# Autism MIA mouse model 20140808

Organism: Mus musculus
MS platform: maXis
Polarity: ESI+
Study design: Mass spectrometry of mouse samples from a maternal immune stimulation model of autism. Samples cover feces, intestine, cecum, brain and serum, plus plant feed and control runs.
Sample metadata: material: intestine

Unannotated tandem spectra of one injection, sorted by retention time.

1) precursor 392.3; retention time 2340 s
vs, over 60%: 392.3
s, 25 to 60%: 95.1 164.1 182.2 221.2 222.2 250.2 323.3 375.3 389.3

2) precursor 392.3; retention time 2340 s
vs, over 60%: 97.7 104.0 184.1 220.2 248.2 250.2 290.2 361.1 374.3 392.3

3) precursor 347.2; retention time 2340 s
vs, over 60%: 347.2
s, 25 to 60%: 230.7 243.1 331.3 345.2 347.3
m, 5 to 25%: 223.1 254.2 269.1 339.2

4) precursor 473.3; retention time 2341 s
vs, over 60%: 473.3
s, 25 to 60%: 402.3 471.3
m, 5 to 25%: 135.0 169.3 403.3 470.4 471.3 471.3 473.3

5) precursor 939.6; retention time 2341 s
vs, over 60%: 939.6
s, 25 to 60%: 159.0 665.5 788.5
m, 5 to 25%: 377.3 532.4 552.3 611.4 833.7 835.5

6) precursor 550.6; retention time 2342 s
vs, over 60%: 550.6
s, 25 to 60%: 548.3
m, 5 to 25%: 185.1 226.9 347.2 483.2 532.4 547.4 547.5 548.8

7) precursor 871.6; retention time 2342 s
vs, over 60%: 593.3 871.6
s, 25 to 60%: 159.0 226.9 287.2 304.2 499.3 534.3 751.6 810.6

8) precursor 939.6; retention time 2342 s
vs, over 60%: 939.6
s, 25 to 60%: 85.0 91.0 227.0 347.2
m, 5 to 25%: 254.9 469.3 483.2 938.1 939.5

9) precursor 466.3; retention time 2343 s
vs, over 60%: 401.3
s, 25 to 60%: 466.3
m, 5 to 25%: 109.1 155.0 198.0 294.3 295.3 324.6 402.3 448.4

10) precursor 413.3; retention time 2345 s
vs, over 60%: 347.2 413.3
s, 25 to 60%: 164.3 269.2 301.1
m, 5 to 25%: 132.1 252.1 341.2 351.2 413.2

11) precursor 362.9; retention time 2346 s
vs, over 60%: 226.9 363.3 363.3
s, 25 to 60%: 114.1 159.0 276.2 322.5 342.2 361.3 363.2

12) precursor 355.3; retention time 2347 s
vs, over 60%: 355.3
m, 5 to 25%: 144.2 155.4 157.5 208.3 266.3 310.6 313.3 332.3 340.4

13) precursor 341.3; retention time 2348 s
vs, over 60%: 341.3
s, 25 to 60%: 114.1 164.1 263.2 271.0 288.6 298.3 320.7 328.1 339.2

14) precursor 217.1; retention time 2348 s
vs, over 60%: 217.1
s, 25 to 60%: 61.8 148.1 165.0 200.9
m, 5 to 25%: 152.1 200.1
w, up to 5%: 104.7 120.8

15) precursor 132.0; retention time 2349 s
vs, over 60%: 108.2

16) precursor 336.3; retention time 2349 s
vs, over 60%: 319.3 336.3
s, 25 to 60%: 62.7 99.9 109.1 169.1 235.2 277.3 301.3 336.4

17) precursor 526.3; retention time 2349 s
vs, over 60%: 526.3
s, 25 to 60%: 184.1 184.1 311.2 482.3 524.0 524.3 524.4
m, 5 to 25%: 483.3 490.3

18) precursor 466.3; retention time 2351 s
vs, over 60%: 466.3
s, 25 to 60%: 294.3 313.3 426.3
m, 5 to 25%: 135.0 155.0 179.1 312.3 401.3 464.3

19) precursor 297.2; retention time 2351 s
vs, over 60%: 297.2
s, 25 to 60%: 295.2
m, 5 to 25%: 137.1 161.6 195.9 217.2 253.2 267.1 280.2 295.2

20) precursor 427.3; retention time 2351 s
vs, over 60%: 227.0 425.3 427.3
s, 25 to 60%: 159.0 165.1 166.1 219.1 408.4 424.3 425.3

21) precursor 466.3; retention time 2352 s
vs, over 60%: 294.3 466.3
s, 25 to 60%: 179.1 271.2 295.3 313.3 409.3 448.3 450.3 464.8

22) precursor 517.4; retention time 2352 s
vs, over 60%: 517.4
m, 5 to 25%: 87.8 381.3 417.2 430.3 447.8 479.3 491.3 515.3 515.8

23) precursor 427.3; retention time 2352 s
vs, over 60%: 227.0 425.3 427.3
s, 25 to 60%: 149.0 150.0 163.1 286.7 302.8 425.3 427.3

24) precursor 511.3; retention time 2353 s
vs, over 60%: 511.3
s, 25 to 60%: 184.1 188.1 199.9 226.0 237.2 298.3 374.2 423.2 449.2

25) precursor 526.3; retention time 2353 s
vs, over 60%: 526.3
s, 25 to 60%: 135.0 136.1 177.1 195.0 262.2 481.3 523.7 524.6 526.4

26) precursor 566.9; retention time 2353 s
vs, over 60%: 565.4
s, 25 to 60%: 159.0 362.9 430.9 493.0 533.3 544.1 563.4 563.4 566.5

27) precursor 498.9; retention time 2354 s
vs, over 60%: 159.0 227.0 497.3
s, 25 to 60%: 121.0 188.6 362.9 367.3 384.0 465.8 496.3

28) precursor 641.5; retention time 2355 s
vs, over 60%: 626.6 639.4 641.5
s, 25 to 60%: 388.2 389.3 465.4 469.4 639.7 641.4 641.4

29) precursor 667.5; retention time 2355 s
vs, over 60%: 311.3 311.3 667.4
s, 25 to 60%: 173.4 329.2 341.0 355.2 446.9 665.4 667.5

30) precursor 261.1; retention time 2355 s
vs, over 60%: 261.1
s, 25 to 60%: 121.7 127.8 139.0 215.5 240.0 259.2 261.2
m, 5 to 25%: 218.2 222.1

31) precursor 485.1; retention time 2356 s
vs, over 60%: 351.3 485.1
s, 25 to 60%: 121.0 253.8 482.3 482.8 483.3
m, 5 to 25%: 172.1 423.9 485.5

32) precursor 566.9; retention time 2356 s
vs, over 60%: 227.0 362.9 565.4
s, 25 to 60%: 120.3 159.0 425.3 430.9 445.2 563.8 564.4

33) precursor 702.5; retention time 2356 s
vs, over 60%: 184.1 339.3 430.9 699.4 702.4 702.6
s, 25 to 60%: 121.1 145.8 431.0 462.3

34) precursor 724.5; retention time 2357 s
vs, over 60%: 721.5
s, 25 to 60%: 164.0 226.0 241.8 293.2 403.6 533.4 575.9 722.5 724.5

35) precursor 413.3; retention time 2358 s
vs, over 60%: 413.3
s, 25 to 60%: 146.1 175.1 192.0 201.0 202.9 261.1 266.1 377.3
m, 5 to 25%: 113.8

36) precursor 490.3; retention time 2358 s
vs, over 60%: 445.3 487.4 488.3 490.3
s, 25 to 60%: 121.0 322.9 447.3 488.0 488.1 490.3

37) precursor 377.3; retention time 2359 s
vs, over 60%: 377.3 377.3
m, 5 to 25%: 91.1 106.9 129.1 242.9 269.2 288.2 375.1 375.2

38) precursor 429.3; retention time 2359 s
vs, over 60%: 427.3 429.3
s, 25 to 60%: 227.0 427.3
m, 5 to 25%: 111.8 134.1 159.0 198.3 389.3 427.3

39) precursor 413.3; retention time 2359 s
vs, over 60%: 413.3
m, 5 to 25%: 133.1 347.2 351.2 377.3 378.3 411.3 411.3 413.1 413.4

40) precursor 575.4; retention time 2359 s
vs, over 60%: 573.4 575.4
s, 25 to 60%: 184.1 401.3 445.3 498.4 503.0 541.8 541.9 571.8

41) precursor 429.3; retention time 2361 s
vs, over 60%: 429.3
s, 25 to 60%: 227.0 427.3
m, 5 to 25%: 122.1 217.0 232.7 325.3 420.6 426.4 429.2

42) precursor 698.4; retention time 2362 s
vs, over 60%: 430.9 698.4
s, 25 to 60%: 121.1 227.0 279.3 312.3 331.1 355.2 430.9 694.5

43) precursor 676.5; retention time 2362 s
vs, over 60%: 227.0 674.4 676.5
s, 25 to 60%: 184.1 293.2 294.9 526.3 567.1 643.4 654.4

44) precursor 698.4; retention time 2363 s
vs, over 60%: 227.0 311.3 355.2 515.4 515.4
s, 25 to 60%: 135.0 147.0 229.5 390.3 591.5

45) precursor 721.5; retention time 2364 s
vs, over 60%: 721.5
s, 25 to 60%: 223.2 269.2 363.9 371.2 418.3 436.2 687.4 719.4 721.5

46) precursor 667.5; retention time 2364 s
vs, over 60%: 667.5
s, 25 to 60%: 119.1 283.3 338.3 393.4 664.3 664.5 665.4 665.5 667.4

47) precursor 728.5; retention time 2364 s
vs, over 60%: 728.5
s, 25 to 60%: 184.1 308.9 339.3 442.3 457.0 587.5 591.5 665.5 725.5

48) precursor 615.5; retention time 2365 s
vs, over 60%: 615.5
s, 25 to 60%: 135.4 241.1 277.1 406.2 479.2 546.3 613.4 615.4 615.5

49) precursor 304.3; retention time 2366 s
vs, over 60%: 304.3
m, 5 to 25%: 53.6 91.1 149.0 212.2 219.7 235.1 275.3 289.5 304.3

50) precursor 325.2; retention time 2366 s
vs, over 60%: 325.2
m, 5 to 25%: 119.1 164.0 198.1 234.6 246.1 247.9 323.1 323.2 325.1

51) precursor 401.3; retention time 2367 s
vs, over 60%: 401.3
m, 5 to 25%: 107.4 129.4 137.0 168.2 185.0 265.3 266.0 399.2 399.3

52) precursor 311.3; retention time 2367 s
vs, over 60%: 311.3
m, 5 to 25%: 118.6 183.1 200.4 205.8 207.1 238.5 309.1 309.2 311.3

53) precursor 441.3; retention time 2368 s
vs, over 60%: 441.3
s, 25 to 60%: 83.6 133.1 133.3 327.2 339.3 377.3 438.8 439.4 441.4

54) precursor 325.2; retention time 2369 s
vs, over 60%: 325.2
s, 25 to 60%: 323.2
m, 5 to 25%: 251.8 253.2 284.3 297.2 304.5 309.2 323.1 325.2

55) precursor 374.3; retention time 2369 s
vs, over 60%: 374.3
s, 25 to 60%: 50.5 70.8 317.2
m, 5 to 25%: 120.6 141.1 179.2 257.0 336.3 357.3

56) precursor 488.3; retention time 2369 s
vs, over 60%: 445.3 488.3 488.4
s, 25 to 60%: 143.1 166.1 211.0 230.3 443.6 445.8 485.1

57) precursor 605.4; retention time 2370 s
vs, over 60%: 605.4
s, 25 to 60%: 602.4 603.4
m, 5 to 25%: 128.4 152.1 153.1 281.2 336.9 364.3 570.3

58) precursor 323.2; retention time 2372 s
vs, over 60%: 323.2
s, 25 to 60%: 321.2
m, 5 to 25%: 85.4 174.5 196.1 255.4 321.2 321.3 323.0 323.1

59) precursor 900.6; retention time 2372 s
vs, over 60%: 717.5 835.7 897.6 900.6
s, 25 to 60%: 147.0 275.2 549.4 835.5 836.6 896.0

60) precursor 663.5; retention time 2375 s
vs, over 60%: 663.5
s, 25 to 60%: 135.0 307.2 308.3 311.9 375.3 424.9 642.4 661.3 661.5

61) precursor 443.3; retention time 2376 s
vs, over 60%: 441.3 441.4 443.3
s, 25 to 60%: 175.0 204.0 207.6 314.9 373.1 374.4 441.8

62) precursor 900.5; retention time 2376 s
vs, over 60%: 897.6
s, 25 to 60%: 147.0 299.1 489.8 588.4 664.0 832.5 834.7 878.9 900.5

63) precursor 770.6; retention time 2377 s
vs, over 60%: 184.1 227.0 768.5
s, 25 to 60%: 64.0 137.0 184.1 271.2 635.4 767.6 768.9

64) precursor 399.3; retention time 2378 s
vs, over 60%: 397.3 397.3 399.3
s, 25 to 60%: 47.7 118.6 135.0 157.1 159.0 239.0 397.2

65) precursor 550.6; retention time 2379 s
vs, over 60%: 550.6
s, 25 to 60%: 423.8 518.3 529.3 547.9 548.8 550.7
m, 5 to 25%: 298.3 506.3 548.9

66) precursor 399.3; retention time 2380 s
vs, over 60%: 399.3
s, 25 to 60%: 130.0 156.1 262.3 290.5 362.9 379.3 399.3 399.3
m, 5 to 25%: 224.2

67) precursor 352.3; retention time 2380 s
vs, over 60%: 95.0 125.2 127.1 245.1 287.3 331.3 336.3 350.3 350.3 352.3

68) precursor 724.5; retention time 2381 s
vs, over 60%: 374.3 724.5
s, 25 to 60%: 155.1 186.1 258.7 275.3 343.7 685.4 686.4 724.2

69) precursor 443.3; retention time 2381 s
vs, over 60%: 443.3
s, 25 to 60%: 58.4 118.8 283.3 374.3 440.4 440.6 441.3 441.3 441.7

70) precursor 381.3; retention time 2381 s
vs, over 60%: 121.0 123.1 171.1 195.1 311.0 363.3 364.3 373.4 381.3
s, 25 to 60%: 175.9

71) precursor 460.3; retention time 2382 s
vs, over 60%: 460.3
s, 25 to 60%: 377.2 452.6 457.3 458.3 460.2 460.6
m, 5 to 25%: 111.1 323.2 327.1

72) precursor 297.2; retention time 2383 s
vs, over 60%: 297.2
m, 5 to 25%: 76.2 139.1 151.0 181.0 199.9 223.2 266.7 283.3 297.2

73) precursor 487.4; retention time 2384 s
vs, over 60%: 487.4
s, 25 to 60%: 445.3 487.3
m, 5 to 25%: 54.5 146.0 157.1 335.3 351.2 353.3 485.3

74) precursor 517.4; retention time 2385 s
vs, over 60%: 515.3 517.4
m, 5 to 25%: 126.1 355.1 385.3 401.9 449.4 482.3 513.5 515.3

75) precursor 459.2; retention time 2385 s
vs, over 60%: 454.7 457.3 457.3
s, 25 to 60%: 175.2 210.1 232.1 323.2 435.4 456.3 457.3

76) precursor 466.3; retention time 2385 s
vs, over 60%: 466.3
s, 25 to 60%: 127.2 263.1 294.3 294.4 298.2 312.4 397.2 463.3 464.3

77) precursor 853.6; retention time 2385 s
vs, over 60%: 853.6
s, 25 to 60%: 99.9 147.0 713.4 784.6 811.6
m, 5 to 25%: 452.8 643.8 670.8 852.1

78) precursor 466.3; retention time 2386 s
vs, over 60%: 466.3
s, 25 to 60%: 49.5 69.5 215.1 262.1 294.3 401.3 448.3 463.3 464.3

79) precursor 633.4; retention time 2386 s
vs, over 60%: 633.4
s, 25 to 60%: 227.0 253.8 430.9 598.4 631.4 631.8
m, 5 to 25%: 159.0 362.9 501.2

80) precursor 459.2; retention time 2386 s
vs, over 60%: 325.2 339.3 457.3 457.3 459.4
s, 25 to 60%: 120.9 163.1 323.2 393.2 456.3

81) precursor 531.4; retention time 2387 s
vs, over 60%: 531.4
s, 25 to 60%: 529.4
m, 5 to 25%: 82.5 104.1 124.9 278.1 357.2 443.4 529.4 529.6

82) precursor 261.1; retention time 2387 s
vs, over 60%: 261.1
s, 25 to 60%: 53.2 178.2 190.1 210.7 259.0 259.1 261.2
m, 5 to 25%: 244.1 246.2

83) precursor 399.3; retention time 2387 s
vs, over 60%: 399.3
s, 25 to 60%: 130.0 155.1 265.9 353.3 380.3 397.3 397.3 399.2 399.2

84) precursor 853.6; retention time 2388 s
vs, over 60%: 853.6
s, 25 to 60%: 147.0 180.0 213.3 553.2 602.5 752.0 784.6 851.5 851.6

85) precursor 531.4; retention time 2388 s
vs, over 60%: 531.4
s, 25 to 60%: 371.6 497.3 529.3 529.4
m, 5 to 25%: 184.1 237.2 401.3 443.3 491.3

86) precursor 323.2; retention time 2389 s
vs, over 60%: 323.2
s, 25 to 60%: 323.3
m, 5 to 25%: 106.8 195.1 245.0 246.0 309.2 321.2 323.1 323.2

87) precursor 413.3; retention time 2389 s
vs, over 60%: 413.3
s, 25 to 60%: 141.1 211.2
m, 5 to 25%: 135.1 180.2 214.5 319.3 411.2 411.3 413.3

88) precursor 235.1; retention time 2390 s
vs, over 60%: 235.1
s, 25 to 60%: 192.1 192.9 207.9 221.1 235.0 235.1
m, 5 to 25%: 158.3 220.1 234.9

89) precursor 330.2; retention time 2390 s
vs, over 60%: 330.2
s, 25 to 60%: 226.2 233.1 240.3 316.2 327.2
m, 5 to 25%: 73.8 91.1 174.9 260.3

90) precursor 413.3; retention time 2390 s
vs, over 60%: 413.3
s, 25 to 60%: 353.2
m, 5 to 25%: 171.1 224.5 235.1 267.0 301.1 343.3 347.2 354.3

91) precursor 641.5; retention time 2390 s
vs, over 60%: 373.2
s, 25 to 60%: 177.1 199.1 311.3 524.0 639.4 639.5 639.5 641.5
m, 5 to 25%: 465.2

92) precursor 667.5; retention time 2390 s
vs, over 60%: 311.3 664.5 665.4 665.5 667.5
s, 25 to 60%: 383.2 529.5 665.5 667.4 667.4

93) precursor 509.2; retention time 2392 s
vs, over 60%: 373.2
s, 25 to 60%: 441.3 463.3 464.5 509.2
m, 5 to 25%: 70.6 348.6 374.2 507.3 507.4

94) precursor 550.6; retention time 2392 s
vs, over 60%: 550.6
s, 25 to 60%: 211.1 281.1 291.2 365.6 373.2 374.3 413.1 419.2 449.8

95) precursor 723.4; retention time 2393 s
vs, over 60%: 373.2
s, 25 to 60%: 374.2 374.3 723.4
m, 5 to 25%: 116.1 360.5 389.3 399.3 459.5 721.5

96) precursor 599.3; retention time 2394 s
vs, over 60%: 119.1 531.3 532.3 599.4
s, 25 to 60%: 133.1 248.1 259.2 392.2 532.4 596.4

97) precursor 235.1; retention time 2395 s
vs, over 60%: 235.1
s, 25 to 60%: 77.3 151.1 151.6 170.0 204.1 217.2 235.1
m, 5 to 25%: 127.6 221.8

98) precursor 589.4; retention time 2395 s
vs, over 60%: 587.4 589.4
s, 25 to 60%: 194.1 270.3 420.3 426.8 431.3 522.2 529.4 587.4

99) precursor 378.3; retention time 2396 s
vs, over 60%: 378.3
s, 25 to 60%: 375.3 378.3
m, 5 to 25%: 137.1 149.0 164.0 363.6 376.3 376.3 378.2

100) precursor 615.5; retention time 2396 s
vs, over 60%: 615.5
s, 25 to 60%: 139.1 215.2 233.1 344.9 405.3 473.2 611.9 613.4 613.5
